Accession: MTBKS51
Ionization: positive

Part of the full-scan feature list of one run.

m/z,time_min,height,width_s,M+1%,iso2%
140.999,12.60,3.8e1,6,-,-
498.406,12.61,4.3e1,9,-,-
141.003,12.61,4.2e1,10,-,-
279.167,12.62,4.2e1,17,-,-
512.426,12.66,6.0e1,4,-,-
454.378,12.66,5.3e1,14,-,-
572.435,12.68,3.8e1,8,-,-
182.975,12.69,1.0e2,24,-,-
424.372,12.70,4.6e1,3,-,-
512.419,12.72,6.1e1,12,-,-
366.325,12.73,4.4e1,3,-,-
223.993,12.74,4.7e1,5,-,-
394.348,12.74,4.2e1,8,-,-
205.093,12.74,4.1e1,7,-,-
241.891,12.74,3.7e1,9,-,-
149.029,12.76,1.3e2,27,-,-
408.368,12.79,4.2e1,9,-,-
468.393,12.79,5.6e1,4,-,-
154.984,12.80,6.3e1,4,-,-
484.390,12.80,6.3e1,6,-,-
556.444,12.80,5.2e1,15,-,-
528.417,12.81,5.9e1,29,-,-
165.991,12.82,4.2e1,18,-,-
408.363,12.83,4.7e1,4,-,-
528.411,12.84,4.6e1,4,-,-
141.002,12.84,4.3e1,13,-,-
153.961,12.87,3.8e1,8,-,-
186.975,12.88,7.9e1,6,-,-
223.996,12.88,7.7e1,16,-,-
468.393,12.89,6.2e1,13,-,-
141.964,12.90,7.8e1,5,-,-
380.334,12.90,4.5e1,5,-,-
424.375,12.92,5.8e1,12,-,-
408.370,12.92,4.8e1,9,-,-
407.340,12.94,3.6e1,15,-,-
484.389,12.95,6.7e1,13,-,-
410.363,12.95,5.8e1,17,-,-
556.451,12.95,4.8e1,7,-,-
141.000,12.95,4.4e1,18,-,-
394.349,12.96,5.3e1,8,-,-
570.467,12.96,3.9e1,5,-,-
380.338,13.00,4.3e1,3,-,-
241.891,13.00,3.8e1,4,-,-
440.361,13.03,5.3e1,5,-,-
468.385,13.04,6.0e1,4,-,-
556.446,13.06,4.5e1,4,-,-
102.511,13.06,4.1e1,118,-,-
384.366,13.06,3.7e1,6,-,-
614.486,13.07,3.9e1,9,-,-
182.969,13.09,9.8e1,4,-,-
484.397,13.09,6.5e1,4,-,-
394.352,13.11,5.2e1,10,-,-
396.361,13.12,6.6e1,3,-,-
440.365,13.12,6.4e1,5,-,-
424.379,13.12,5.6e1,4,-,-
101.074,13.12,5.4e1,96,-,-
154.972,13.12,5.2e1,3,-,-
380.332,13.12,4.5e1,8,-,-
434.388,13.12,3.7e1,5,-,-
422.385,13.16,5.1e1,11,-,-
141.990,13.16,4.9e1,6,-,-
526.429,13.16,3.9e1,5,-,-
335.284,13.16,3.7e1,15,-,-
528.424,13.17,5.4e1,7,-,-
570.458,13.17,4.6e1,12,-,-
410.369,13.17,7.7e1,15,-,-
149.960,13.17,5.4e1,20,-,-
498.413,13.17,4.0e1,5,-,-
422.376,13.18,4.8e1,3,-,-
384.365,13.19,3.6e1,10,-,-
408.366,13.22,5.9e1,21,-,-
141.965,13.23,7.1e1,9,-,-
141.003,13.23,4.8e1,13,-,-
438.395,13.23,5.5e1,10,-,-
196.000,13.23,4.8e1,26,-,-
534.505,13.23,4.0e1,19,46,-
454.379,13.24,4.6e1,6,-,-
423.377,13.24,4.2e1,6,-,-
165.992,13.25,5.9e1,23,-,-
140.961,13.27,3.7e1,2,-,-
396.354,13.28,7.5e1,13,-,-
141.000,13.28,4.5e1,4,-,-
512.424,13.28,4.5e1,6,-,-
468.389,13.28,5.1e1,7,-,-
506.474,13.28,3.8e1,6,-,-
115.969,13.30,3.6e1,11,-,-
440.367,13.31,6.6e1,13,-,-
380.338,13.31,4.8e1,11,-,-
448.390,13.32,3.7e1,7,-,-
526.434,13.33,4.6e1,16,-,-
614.487,13.34,5.7e1,7,-,-
408.367,13.35,6.2e1,11,-,-
522.499,13.35,4.2e1,10,-,-
550.536,13.37,4.4e1,12,-,-
384.368,13.37,3.7e1,8,-,-
223.996,13.38,9.2e1,28,-,-
572.454,13.38,4.6e1,8,-,-
482.405,13.38,4.6e1,5,-,-
614.498,13.38,4.6e1,5,-,-
450.409,13.38,4.5e1,6,-,-
498.405,13.38,4.1e1,8,47,-
494.475,13.38,3.7e1,8,-,-
484.388,13.39,6.1e1,20,-,-
658.520,13.39,3.9e1,9,41,-
154.979,13.40,7.2e1,4,-,-
436.401,13.41,6.5e1,4,-,-
409.364,13.41,3.8e1,6,-,-
115.971,13.42,5.1e1,30,-,-
421.362,13.42,4.3e1,5,-,-
165.988,13.43,5.2e1,5,-,-
454.379,13.43,4.9e1,7,-,-
410.378,13.44,9.7e1,7,-,-
396.359,13.44,8.6e1,7,-,-
398.380,13.45,5.2e1,20,-,-
423.368,13.45,4.7e1,4,-,-
578.564,13.45,4.6e1,8,-,-
548.516,13.45,3.8e1,10,-,-
564.545,13.47,4.2e1,5,-,-
520.484,13.47,3.9e1,3,-,-
380.339,13.48,4.4e1,5,-,-
196.003,13.48,3.6e1,6,-,-
410.372,13.49,1.1e2,16,-,-
154.976,13.49,7.1e1,4,-,-
448.393,13.49,5.3e1,7,-,-
153.961,13.49,3.6e1,9,-,-
508.485,13.50,5.1e1,5,-,-
494.467,13.50,4.4e1,7,-,-
524.523,13.50,4.3e1,10,-,-
570.463,13.50,5.7e1,13,-,-
562.528,13.50,4.4e1,4,-,-
335.281,13.50,4.3e1,7,-,-
183.972,13.50,3.6e1,11,-,-
423.378,13.51,5.0e1,7,-,-
465.414,13.51,4.0e1,8,-,-
484.387,13.53,7.3e1,6,-,-
427.392,13.53,3.9e1,3,-,-
195.998,13.53,3.8e1,13,-,-
422.382,13.54,8.5e1,7,-,-
522.507,13.54,4.1e1,8,-,-
186.988,13.55,7.0e1,8,-,-
538.536,13.55,4.7e1,19,-,-
534.496,13.55,4.4e1,4,-,-
452.412,13.55,5.3e1,5,48,-
462.404,13.55,4.8e1,5,-,-
411.381,13.55,4.4e1,13,-,-
566.562,13.55,4.0e1,6,-,-
449.392,13.55,3.7e1,6,-,-
366.326,13.56,4.9e1,11,-,-
552.554,13.56,4.7e1,10,-,-
446.374,13.56,3.8e1,4,-,-
184.992,13.57,1.4e2,71,-,-
440.369,13.57,7.6e1,6,-,-
588.546,13.57,3.7e1,8,-,-
658.512,13.58,6.5e1,11,-,-
578.564,13.58,4.8e1,6,-,-
480.456,13.58,4.2e1,6,-,-
506.478,13.58,4.1e1,13,-,-
510.498,13.58,4.1e1,10,-,-
600.473,13.58,4.0e1,4,-,-
492.457,13.58,4.0e1,7,-,-
432.364,13.58,3.8e1,7,-,-
746.553,13.59,4.8e1,3,-,-
382.351,13.59,3.6e1,13,-,-
572.437,13.59,3.6e1,9,-,-
141.987,13.60,6.6e1,16,-,-
548.521,13.60,4.5e1,7,-,-
154.979,13.61,7.8e1,7,-,-
454.397,13.61,6.4e1,5,-,-
556.454,13.61,6.4e1,4,-,-
437.394,13.61,4.8e1,11,-,-
614.499,13.62,7.1e1,6,-,-
534.507,13.62,5.0e1,6,-,-
532.487,13.62,4.3e1,10,-,-
113.967,13.62,3.8e1,5,-,-
576.550,13.63,4.7e1,14,41,-
398.380,13.64,7.3e1,22,-,-
425.396,13.64,5.1e1,13,-,-
427.401,13.64,4.4e1,8,-,-
465.417,13.64,3.6e1,6,-,-
484.393,13.65,8.2e1,19,33,-
165.992,13.65,5.3e1,40,-,-
606.601,13.65,4.4e1,6,-,-
590.569,13.66,4.6e1,17,-,-
594.592,13.66,3.6e1,4,-,-
444.365,13.66,3.8e1,9,-,-
508.490,13.67,4.8e1,12,-,-
518.478,13.67,4.6e1,10,-,-
436.401,13.68,9.7e1,8,-,-
468.400,13.69,6.4e1,6,-,-
572.465,13.69,4.9e1,6,-,-
490.437,13.69,4.2e1,7,-,-
394.350,13.70,5.3e1,9,-,-
574.527,13.70,4.4e1,7,-,-
446.382,13.71,4.7e1,16,-,-
703.550,13.71,3.6e1,4,-,-
504.461,13.72,4.5e1,5,-,-
448.400,13.73,7.8e1,15,-,-
423.377,13.73,5.6e1,13,-,-
522.500,13.73,5.6e1,16,-,-
534.506,13.73,5.4e1,4,-,-
592.585,13.73,4.1e1,7,-,-
408.366,13.74,7.5e1,24,-,-
560.518,13.74,4.2e1,15,-,-
422.382,13.75,9.3e1,9,-,-
510.502,13.75,5.5e1,11,-,-
564.545,13.75,5.4e1,3,-,-
498.412,13.75,4.7e1,5,-,-
615.496,13.75,4.4e1,5,-,-
492.452,13.76,5.7e1,14,-,-
512.418,13.77,7.3e1,35,-,-
498.403,13.77,6.2e1,9,-,-
468.387,13.77,5.2e1,9,-,-
790.592,13.77,6.9e1,28,-,-
580.581,13.77,4.1e1,9,-,-
452.418,13.78,9.2e1,21,-,-
790.578,13.78,6.1e1,4,-,-
576.555,13.78,6.0e1,13,-,-
480.460,13.78,5.3e1,8,-,-
590.564,13.78,4.9e1,5,-,-
490.444,13.78,4.7e1,5,-,-
615.478,13.78,4.4e1,4,-,-
196.001,13.78,4.3e1,25,-,-
394.353,13.79,4.9e1,4,-,-
514.445,13.79,3.9e1,15,-,-
154.977,13.80,8.5e1,6,-,-
528.424,13.80,7.2e1,26,-,-
578.562,13.80,5.1e1,8,-,-
532.479,13.80,5.0e1,4,-,-
659.514,13.80,4.9e1,7,42,-
149.029,13.80,3.8e1,26,-,-
556.463,13.81,6.8e1,6,-,-
425.398,13.81,5.4e1,9,-,-
435.381,13.81,4.3e1,8,-,-
115.969,13.81,4.0e1,5,-,-
400.401,13.81,3.9e1,9,-,-
186.985,13.82,8.2e1,16,-,-
542.452,13.82,5.0e1,13,-,-
474.413,13.82,5.0e1,21,-,-
408.365,13.83,7.4e1,6,-,-
446.383,13.83,5.6e1,11,-,-
438.405,13.83,1.5e2,14,-,-
527.444,13.83,4.3e1,5,-,-
141.964,13.84,7.0e1,6,-,-
703.532,13.84,4.5e1,5,-,-
508.485,13.85,7.0e1,14,-,-
524.520,13.85,6.2e1,18,-,-
149.959,13.85,5.1e1,33,-,-
530.475,13.85,4.2e1,4,-,-
592.593,13.86,4.6e1,4,-,-
615.493,13.86,4.5e1,2,-,-
156.999,13.86,3.8e1,8,-,-
454.455,13.86,3.7e1,5,-,-
422.383,13.87,1.0e2,8,-,-
496.480,13.87,5.5e1,7,-,-
413.401,13.87,3.7e1,7,-,-
313.912,13.88,4.4e1,5,-,-
437.397,13.88,6.5e1,13,-,-
574.534,13.88,4.7e1,9,40,-
560.511,13.88,4.3e1,7,-,-
620.614,13.88,3.8e1,3,-,-
746.564,13.89,1.1e2,38,-,-
562.529,13.89,7.1e1,4,-,-
411.374,13.89,4.9e1,14,-,-
518.471,13.89,4.3e1,14,-,-
414.416,13.90,5.1e1,5,-,-
576.558,13.90,4.8e1,3,-,-
458.382,13.90,3.9e1,5,-,-
397.364,13.90,3.8e1,4,-,-
396.360,13.91,7.6e1,8,-,-
528.426,13.91,7.2e1,6,-,-
548.518,13.91,6.7e1,19,-,-
600.506,13.91,5.1e1,4,-,-
527.430,13.91,4.5e1,4,-,-
554.570,13.91,3.8e1,8,-,-
407.341,13.91,3.6e1,5,-,-
154.981,13.92,7.2e1,7,-,-
441.421,13.92,4.5e1,3,-,-
461.395,13.92,4.2e1,6,-,-
514.446,13.92,4.1e1,7,-,-
424.395,13.93,1.5e2,16,-,-
427.398,13.93,7.0e1,5,-,-
449.396,13.93,6.5e1,16,-,-
615.499,13.93,6.2e1,5,-,-
552.554,13.93,6.1e1,5,-,-
502.438,13.93,4.6e1,14,-,-
618.593,13.93,3.8e1,23,-,-
490.443,13.94,6.6e1,10,-,-
538.535,13.94,6.2e1,16,-,-
580.578,13.94,6.2e1,5,-,-
492.458,13.94,6.0e1,7,-,-
620.624,13.94,4.3e1,3,-,-
485.392,13.94,3.6e1,9,-,-
460.397,13.94,7.3e1,23,-,-
440.360,13.94,5.8e1,6,-,-
468.390,13.94,5.5e1,4,-,-
527.442,13.94,5.5e1,7,-,-
411.380,13.94,5.3e1,8,-,-
486.413,13.94,4.4e1,7,-,-
549.522,13.94,3.7e1,3,-,-
424.390,13.95,1.6e2,7,-,-
436.397,13.95,1.4e2,28,-,-
141.990,13.95,6.4e1,22,-,-
534.507,13.95,6.4e1,14,-,-
145.960,13.95,3.9e1,13,-,-
494.474,13.96,6.1e1,24,-,-
604.582,13.96,5.5e1,16,-,-
594.593,13.96,5.2e1,7,52,-
540.456,13.96,4.7e1,5,-,-
394.351,13.97,6.3e1,11,-,-
747.568,13.97,5.1e1,38,-,-
144.989,13.97,4.0e1,10,-,-
488.433,13.98,5.5e1,3,-,-
584.491,13.98,4.8e1,7,-,-
500.427,13.98,4.4e1,3,-,-
498.505,13.98,4.0e1,12,-,-
384.361,13.98,3.9e1,5,-,-
497.481,13.99,3.9e1,4,-,-
473.393,13.99,3.9e1,12,-,-
702.538,13.99,1.3e2,39,43,-
592.579,13.99,6.4e1,4,-,-
524.520,13.99,6.3e1,3,-,-
546.503,13.99,5.9e1,31,-,-
537.519,13.99,4.1e1,7,-,-
630.613,13.99,3.7e1,5,-,-
510.500,14.00,6.9e1,8,-,-
486.417,14.00,4.6e1,4,-,-
588.548,14.00,4.5e1,14,-,-
544.488,14.00,3.8e1,16,-,-
509.487,14.00,3.7e1,2,-,-
400.395,14.01,5.2e1,13,-,-
297.089,14.01,4.8e1,5,-,-
435.375,14.01,4.3e1,4,-,-
440.425,14.02,1.1e2,8,-,-
427.406,14.02,7.7e1,3,-,-
534.497,14.02,7.4e1,6,-,-
437.397,14.02,7.1e1,13,-,-
615.489,14.02,6.8e1,6,-,-
158.969,14.02,5.9e1,32,-,-
141.963,14.02,5.8e1,9,-,-
487.390,14.02,5.2e1,4,-,-
432.367,14.02,4.8e1,18,-,-
149.033,14.02,4.3e1,5,-,-
616.580,14.02,4.0e1,8,-,-
195.998,14.02,4.0e1,11,-,-
446.137,14.02,3.9e1,6,-,-
493.462,14.02,3.8e1,8,-,-
243.894,14.02,3.6e1,11,-,-
445.125,14.03,8.7e1,13,-,-
413.395,14.03,4.5e1,5,-,-
485.395,14.03,4.4e1,6,-,-
716.552,14.03,3.8e1,7,44,-
379.317,14.03,3.6e1,18,-,-
462.417,14.04,1.2e2,10,-,-
578.560,14.04,7.5e1,6,-,-
790.584,14.04,6.4e1,10,44,-
421.360,14.04,5.9e1,25,-,-
463.138,14.04,5.5e1,9,-,-
502.445,14.04,5.4e1,7,-,-
556.462,14.04,5.3e1,8,-,-
433.363,14.04,3.8e1,3,-,-
412.398,14.05,9.7e1,4,-,-
536.517,14.05,9.2e1,8,-,-
474.410,14.05,7.9e1,6,-,-
437.402,14.05,6.7e1,11,-,-
615.495,14.05,6.5e1,11,-,-
472.395,14.05,5.0e1,23,-,-
441.433,14.05,4.9e1,2,-,-
530.464,14.05,4.5e1,4,-,-
443.340,14.05,4.3e1,4,-,-
424.395,14.05,1.6e2,18,-,-
422.385,14.05,1.0e2,16,-,-
520.480,14.05,7.9e1,4,-,-
465.419,14.05,7.9e1,19,-,-
588.558,14.05,4.9e1,3,-,-
494.176,14.05,4.6e1,5,-,-
396.352,14.06,6.9e1,4,-,-
540.446,14.06,6.2e1,15,-,-
552.548,14.07,7.4e1,3,-,-
510.507,14.07,6.2e1,4,45,-
411.379,14.07,5.0e1,6,-,-
491.438,14.07,5.0e1,5,-,-
568.584,14.07,4.7e1,5,-,-
516.455,14.07,4.6e1,12,-,-
527.438,14.07,4.6e1,5,-,-
413.400,14.07,4.4e1,3,-,-
632.606,14.07,4.0e1,5,48,-
448.397,14.08,1.2e2,63,-,-
574.533,14.08,6.4e1,10,-,-
149.030,14.08,4.1e1,20,-,-
480.459,14.09,8.1e1,10,36,-
492.462,14.09,8.1e1,8,-,-
502.440,14.09,6.1e1,8,-,-
606.591,14.09,6.0e1,7,-,-
551.536,14.09,4.5e1,7,-,-
579.567,14.09,4.2e1,10,-,-
446.124,14.09,4.1e1,6,-,-
391.301,14.09,3.8e1,5,-,-
658.513,14.10,1.3e2,57,51,19
449.402,14.10,6.7e1,11,-,-
544.485,14.10,5.1e1,8,-,-
